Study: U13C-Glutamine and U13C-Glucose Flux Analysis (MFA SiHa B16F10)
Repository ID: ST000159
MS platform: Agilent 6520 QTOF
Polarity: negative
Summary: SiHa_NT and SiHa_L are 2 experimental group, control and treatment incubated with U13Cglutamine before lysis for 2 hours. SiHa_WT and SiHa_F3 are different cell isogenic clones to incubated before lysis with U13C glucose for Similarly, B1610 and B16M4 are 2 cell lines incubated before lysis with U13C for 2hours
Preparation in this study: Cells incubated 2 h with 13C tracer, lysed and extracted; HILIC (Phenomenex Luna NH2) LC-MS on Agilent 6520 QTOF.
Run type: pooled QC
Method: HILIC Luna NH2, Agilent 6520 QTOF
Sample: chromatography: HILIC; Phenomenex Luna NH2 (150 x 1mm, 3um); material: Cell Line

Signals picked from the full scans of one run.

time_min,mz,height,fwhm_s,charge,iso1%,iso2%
21.89,265.008,1.2e3,8,-,-,-
21.90,330.995,1.7e3,13,-,-,-
21.90,308.837,1.7e3,15,-,-,-
21.92,285.099,1.8e3,36,-,-,-
21.92,390.816,1.7e3,34,-,-,-
21.92,176.933,1.5e3,7,-,-,-
21.92,332.874,1.4e3,6,-,-,-
21.94,516.847,1.4e3,16,-,-,-
21.95,353.859,3.1e3,106,-,-,-
21.97,196.906,3.0e3,47,-,-,-
21.97,276.878,2.1e3,16,-,-,-
21.97,538.946,1.5e3,181,-,-,-
21.97,553.818,1.4e3,26,-,-,-
21.99,330.849,3.8e3,122,-,-,-
21.99,270.933,3.1e3,14,-,-,-
21.99,408.826,2.3e3,33,-,-,-
21.99,312.841,1.6e3,7,-,-,-
21.99,176.936,1.6e3,11,-,-,-
21.99,354.955,1.5e3,28,-,-,-
21.99,974.349,1.5e3,28,1,73,-
21.99,272.939,1.2e3,18,-,-,-
21.99,361.902,1.2e3,26,-,-,-
21.99,605.817,1.2e3,48,-,-,-
22.00,340.897,1.6e3,96,-,-,-
22.00,482.952,1.4e3,16,-,-,-
22.02,605.809,1.4e3,12,-,-,-
22.04,438.886,1.7e3,82,-,-,-
22.04,486.672,1.6e3,18,2,73,-
22.04,168.964,1.5e3,36,-,-,-
22.04,491.797,1.2e3,22,-,-,-
22.04,350.913,1.2e3,9,-,-,-
22.05,254.906,2.1e3,8,-,-,-
22.05,199.003,1.3e3,7,-,-,-
22.05,350.858,1.2e3,29,-,-,-
22.07,478.838,1.7e3,31,-,-,-
22.07,486.677,1.5e3,16,-,-,-
22.07,198.999,1.5e3,38,-,-,-
22.07,410.822,1.1e3,14,-,-,-
22.09,260.921,3.3e3,109,-,-,-
22.09,271.882,1.7e3,78,-,-,-
22.09,271.097,1.3e3,14,-,-,-
22.12,450.803,1.4e3,13,-,-,-
22.14,340.900,1.7e3,8,-,-,-
22.14,460.968,1.3e3,86,-,-,-
22.14,446.783,1.2e3,9,-,-,-
22.17,174.062,1.9e3,17,-,-,-
22.17,177.039,1.5e3,24,-,-,-
22.19,554.814,1.3e3,13,-,-,-
22.19,522.846,1.2e3,26,-,-,-
22.20,806.989,1.3e3,11,-,-,-
22.22,332.875,1.8e3,20,-,-,-
22.22,561.837,1.7e3,31,-,-,-
22.24,561.828,1.5e3,7,-,-,-
22.24,254.959,1.3e3,12,-,-,-
22.24,512.804,1.2e3,22,-,-,-
22.24,865.733,1.2e3,9,-,-,-
22.25,314.886,1.9e3,12,-,-,-
22.25,94.983,1.5e3,62,-,-,-
22.25,597.821,1.3e3,9,-,-,-
22.29,138.939,2.5e3,15,-,-,-
22.29,276.933,1.7e3,27,-,-,-
22.29,356.850,1.7e3,74,-,-,-
22.32,595.821,1.7e3,41,-,-,-
22.32,176.980,1.1e3,10,-,-,-
22.34,492.799,1.3e3,61,-,-,-
22.35,276.928,2.0e3,17,-,-,-
22.37,308.839,1.7e3,81,-,-,-
22.37,786.767,1.4e3,59,-,-,-
22.39,272.884,2.7e3,23,-,-,-
22.39,195.035,1.8e3,81,-,-,-
22.39,285.099,1.7e3,26,-,-,-
22.39,373.865,1.6e3,81,-,-,-
22.39,150.947,1.5e3,62,-,-,-
22.40,208.072,1.9e3,60,-,-,-
22.42,374.857,3.1e3,85,-,-,-
22.42,330.898,2.8e3,86,-,-,-
22.42,452.827,2.3e3,27,-,-,-
22.42,168.965,1.9e3,63,-,-,-
22.42,516.832,1.5e3,9,-,-,-
22.42,308.080,1.5e3,22,-,-,-
22.42,361.900,1.2e3,18,-,-,-
22.42,294.990,1.2e3,11,-,-,-
22.44,450.796,1.8e3,8,-,-,-
22.44,543.948,1.4e3,6,-,-,-
22.44,265.006,1.2e3,15,-,-,-
22.44,546.844,1.2e3,17,-,-,-
22.45,624.821,2.5e3,203,1,34,-
22.47,491.804,1.4e3,47,-,-,-
22.49,312.839,2.1e3,33,-,-,-
22.49,332.878,1.9e3,7,-,-,-
22.49,307.081,1.9e3,61,-,-,-
22.50,785.767,1.2e3,73,-,-,-
22.52,272.881,2.8e3,59,-,-,-
22.52,554.814,1.4e3,7,-,-,-
22.55,516.841,1.8e3,23,-,-,-
22.55,557.177,1.5e3,26,-,-,-
22.57,664.784,1.5e3,45,-,-,-
22.57,483.883,1.5e3,52,-,-,-
22.57,503.836,1.4e3,115,-,-,-
22.59,320.886,1.9e3,17,-,-,-
22.60,559.938,3.9e3,20,1,29,-
22.60,438.884,1.8e3,59,-,-,-
22.60,443.871,1.7e3,221,-,-,-
22.60,597.891,1.7e3,19,-,-,-
22.60,463.998,1.4e3,21,-,-,-
22.60,199.001,1.2e3,9,-,-,-
22.60,98.953,1.2e3,21,-,-,-
22.62,621.827,4.0e3,209,-,-,-
22.62,319.889,2.5e3,250,-,-,-
22.62,314.882,2.4e3,45,-,-,-
22.62,193.056,1.6e3,69,-,-,-
22.62,354.954,1.5e3,28,-,-,-
22.62,598.825,1.5e3,50,-,-,-
22.62,211.914,1.2e3,58,-,-,-
22.64,502.838,3.9e3,343,-,-,-
22.64,270.933,2.8e3,34,-,-,-
22.64,543.959,2.7e3,22,-,-,-
22.64,526.998,2.5e3,20,-,-,-
22.64,701.801,2.4e3,229,-,-,-
22.64,522.982,2.2e3,21,1,47,-
22.64,392.850,1.7e3,54,-,-,-
22.64,603.816,1.7e3,196,-,-,-
22.64,563.939,1.5e3,21,-,-,-
22.64,512.805,1.5e3,26,-,-,-
22.64,778.775,1.3e3,38,-,-,-
22.64,460.968,1.1e3,94,-,-,-
22.65,562.850,2.3e3,46,-,-,-
22.65,479.971,1.8e3,22,-,-,-
22.65,177.040,1.6e3,23,-,-,-
22.65,648.816,1.3e3,80,-,-,-
22.67,581.941,2.8e3,23,-,-,-
22.67,479.976,2.2e3,26,-,-,-
22.67,447.034,1.3e3,22,-,-,-
22.67,94.982,1.3e3,65,-,-,-
22.68,702.799,1.7e3,83,-,-,-
22.68,208.072,1.6e3,164,-,-,-
22.68,296.882,1.3e3,15,-,-,-
22.70,559.810,1.7e3,110,-,-,-
22.70,863.743,1.6e3,230,-,-,-
22.70,664.788,1.4e3,13,-,-,-
22.70,175.955,1.1e3,9,-,-,-
22.72,276.882,2.7e3,74,-,-,-
22.72,252.922,1.2e3,32,-,-,-
22.72,361.902,1.2e3,58,-,-,-
22.73,285.095,1.6e3,36,-,-,-
22.73,331.849,1.3e3,42,-,-,-
22.75,254.908,2.9e3,42,-,-,-
22.75,680.794,1.2e3,85,-,-,-
22.77,604.814,2.8e3,195,1,51,-
22.77,726.792,2.0e3,163,-,-,-
22.77,597.827,1.9e3,70,-,-,-
22.77,516.832,1.6e3,10,-,-,-
22.78,174.060,2.1e3,59,-,-,-
22.78,512.800,1.7e3,39,-,-,-
22.80,265.009,1.2e3,16,-,-,-
22.82,683.791,3.2e3,321,-,-,-
22.82,254.955,1.5e3,18,-,-,-
22.82,459.831,1.2e3,91,-,-,-
22.82,685.787,1.2e3,36,-,-,-
22.83,296.885,1.3e3,19,-,-,-
22.85,699.799,2.9e3,318,-,-,-
22.85,390.817,2.3e3,18,-,-,-
22.85,486.802,1.4e3,67,-,-,-
22.85,716.762,1.2e3,35,-,-,-
22.87,362.898,2.5e3,76,-,-,-
22.87,595.818,2.2e3,17,-,-,-
22.87,350.915,1.5e3,29,-,-,-
22.88,260.921,3.6e3,250,-,-,-
22.88,276.931,1.8e3,40,-,-,-
22.88,320.886,1.5e3,7,-,-,-
22.90,623.824,3.1e3,206,-,-,-
22.90,422.864,2.1e3,105,-,-,-
22.90,725.795,1.6e3,165,-,-,-
22.90,785.765,1.4e3,146,-,-,-
22.90,409.831,1.2e3,12,-,-,-
22.92,314.880,2.4e3,11,-,-,-
22.92,562.846,2.3e3,55,1,47,-
22.92,198.955,1.8e3,57,-,-,-
22.92,400.863,1.6e3,71,-,-,-
22.92,264.011,1.5e3,7,-,-,-
22.93,556.809,1.3e3,72,-,-,-
22.95,452.830,2.5e3,8,-,-,-
22.95,684.788,2.3e3,265,-,-,-
22.95,804.770,1.8e3,298,1,67,-
22.98,561.831,1.8e3,49,-,-,-
22.98,295.893,1.8e3,17,-,-,-
22.98,372.963,1.4e3,15,-,-,-
22.98,199.000,1.3e3,21,-,-,-
22.98,806.987,1.3e3,38,-,-,-
23.00,358.881,1.8e3,227,-,-,-
23.00,271.881,1.6e3,41,-,-,-
23.00,483.878,1.5e3,12,-,-,-
23.00,313.899,1.3e3,35,-,-,-
23.00,350.856,1.1e3,33,-,-,-
23.02,543.850,2.7e3,150,-,-,-
23.02,381.907,2.6e3,217,-,-,-
23.02,320.889,1.8e3,133,-,-,-
23.02,551.803,1.5e3,5,-,-,-
23.02,598.822,1.5e3,70,-,-,-
23.02,546.841,1.4e3,22,-,-,-
